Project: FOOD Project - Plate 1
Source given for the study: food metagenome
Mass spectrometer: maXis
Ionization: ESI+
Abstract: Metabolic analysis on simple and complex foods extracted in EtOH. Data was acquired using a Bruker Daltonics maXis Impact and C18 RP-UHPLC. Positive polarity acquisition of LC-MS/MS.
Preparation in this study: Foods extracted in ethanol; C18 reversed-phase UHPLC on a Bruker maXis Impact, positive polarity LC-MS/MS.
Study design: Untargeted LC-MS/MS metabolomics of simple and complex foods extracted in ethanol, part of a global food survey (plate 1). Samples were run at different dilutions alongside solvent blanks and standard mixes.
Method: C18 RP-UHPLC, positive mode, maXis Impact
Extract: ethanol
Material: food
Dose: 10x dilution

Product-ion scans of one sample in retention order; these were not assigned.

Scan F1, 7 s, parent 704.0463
strong (>30%): 644.010
medium (5-30%): 645.014
weak (<5%): 602.021 622.028 646.018

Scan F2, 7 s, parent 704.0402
strong (>30%): 644.010
medium (5-30%): 645.010 602.025

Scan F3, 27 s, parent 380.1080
strong (>30%): 203.053 200.044
medium (5-30%): 191.039 155.029
weak (<5%): 170.034 164.034 201.052

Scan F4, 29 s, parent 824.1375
strong (>30%): 203.118 186.092
medium (5-30%): 174.092 203.053 204.121 187.095 644.012
weak (<5%): 622.027 160.077 175.095

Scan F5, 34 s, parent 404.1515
strong (>30%): 404.153
medium (5-30%): 242.102 386.143 194.977 274.092 225.037
weak (<5%): 150.968 160.987 227.021 248.997 170.979

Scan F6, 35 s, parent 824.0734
strong (>30%): 203.053 644.010
medium (5-30%): 203.119 204.056 645.013 186.092
weak (<5%): 622.027

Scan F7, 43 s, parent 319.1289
strong (>30%): 301.120 257.093
medium (5-30%): 140.069 229.097 302.121 160.079 258.095 319.130 186.976 303.128 174.968 301.075 240.089

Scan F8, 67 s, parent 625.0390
strong (>30%): 622.029
medium (5-30%): 623.032 540.005
weak (<5%): 477.989 558.016

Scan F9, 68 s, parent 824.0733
strong (>30%): 203.054 203.119 644.009
medium (5-30%): 622.028 204.121 645.012
weak (<5%): 205.082 188.069

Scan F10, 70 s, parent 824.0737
strong (>30%): 203.053
medium (5-30%): 644.012 203.119 622.030 204.056 645.017 204.126

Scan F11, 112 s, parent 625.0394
strong (>30%): 622.029
medium (5-30%): 623.032 540.006
weak (<5%): 477.988 558.017

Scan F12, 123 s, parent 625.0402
strong (>30%): 622.029
medium (5-30%): 623.032 540.006
weak (<5%): 477.989 558.016

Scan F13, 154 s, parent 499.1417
strong (>30%): 163.040
medium (5-30%): 177.054 164.043
weak (<5%): 145.031

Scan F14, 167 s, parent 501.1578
strong (>30%): 163.039
medium (5-30%): 501.158 181.049 164.040 145.032 139.043
weak (<5%): 177.054 127.039

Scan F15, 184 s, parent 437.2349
strong (>30%): 437.236
weak (<5%): 137.057

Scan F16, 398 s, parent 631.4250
strong (>30%): 353.200 335.190
medium (5-30%): 354.204 336.193 317.180 371.210
weak (<5%): 355.197 595.404

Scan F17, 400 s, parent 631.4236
strong (>30%): 335.190 353.200
medium (5-30%): 354.204 336.193 317.178
weak (<5%): 595.401 371.209 337.195

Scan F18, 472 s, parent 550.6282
strong (>30%): 550.630
weak (<5%): 298.347

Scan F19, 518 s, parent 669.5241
strong (>30%): 669.523 339.229
medium (5-30%): 507.413 311.294 340.231 508.410 283.265 583.409 653.488 651.515 415.229 601.489 284.269
weak (<5%): 229.005 341.229 509.416

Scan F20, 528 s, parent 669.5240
strong (>30%): 669.524 339.227 507.416
medium (5-30%): 311.293 340.232 508.415 283.263 583.414 509.415 415.231 601.491 653.496
weak (<5%): 339.183 584.417

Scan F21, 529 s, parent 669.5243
strong (>30%): 669.524 339.229
medium (5-30%): 507.417 311.296 508.418 340.233 283.262 312.301 651.512 415.230 653.499
weak (<5%): 601.492 509.427 584.416 284.276

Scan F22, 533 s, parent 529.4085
strong (>30%): 529.407
medium (5-30%): 184.889

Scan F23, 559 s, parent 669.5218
strong (>30%): 669.524 339.229 507.418
medium (5-30%): 311.296 340.232 508.423 653.491 341.228 601.484 312.299 509.419 415.216 283.268
weak (<5%): 602.486 267.091 583.419 284.261 654.506

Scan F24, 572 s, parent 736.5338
strong (>30%): 736.533
weak (<5%): 556.493

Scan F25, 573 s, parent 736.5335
strong (>30%): 736.535
weak (<5%): 736.406

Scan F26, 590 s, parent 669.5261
strong (>30%): 669.523 507.419 339.230
medium (5-30%): 311.295 508.423 340.229 653.500 283.263 415.225 509.416 601.488
weak (<5%): 80.949 312.302 651.528

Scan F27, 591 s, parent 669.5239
strong (>30%): 669.525 339.230 507.414
medium (5-30%): 311.294 583.413 340.229 509.420 283.261 508.413 312.298 653.480 247.012 584.416 666.635 228.998
weak (<5%): 214.008 415.222

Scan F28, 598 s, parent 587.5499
strong (>30%): 587.549
weak (<5%): 587.407

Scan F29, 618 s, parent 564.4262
strong (>30%): 136.062
medium (5-30%): 282.279 165.093 310.309 311.314 299.307 283.283 327.338 281.296 561.396
weak (<5%): 309.326 137.063 80.951

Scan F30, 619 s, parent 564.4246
strong (>30%): 136.063 282.280
medium (5-30%): 310.312 165.091 299.303 137.061 327.338 311.315
weak (<5%): 561.394

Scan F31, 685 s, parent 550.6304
strong (>30%): 550.629
weak (<5%): 298.348

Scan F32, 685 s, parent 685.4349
strong (>30%): 685.437
weak (<5%): 685.334

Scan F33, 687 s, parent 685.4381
strong (>30%): 685.437
weak (<5%): 685.338

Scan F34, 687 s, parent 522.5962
strong (>30%): 522.598
weak (<5%): 381.329

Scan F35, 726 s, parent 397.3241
strong (>30%): 379.315 380.317
medium (5-30%): 397.324 381.314
weak (<5%): 322.331 321.326
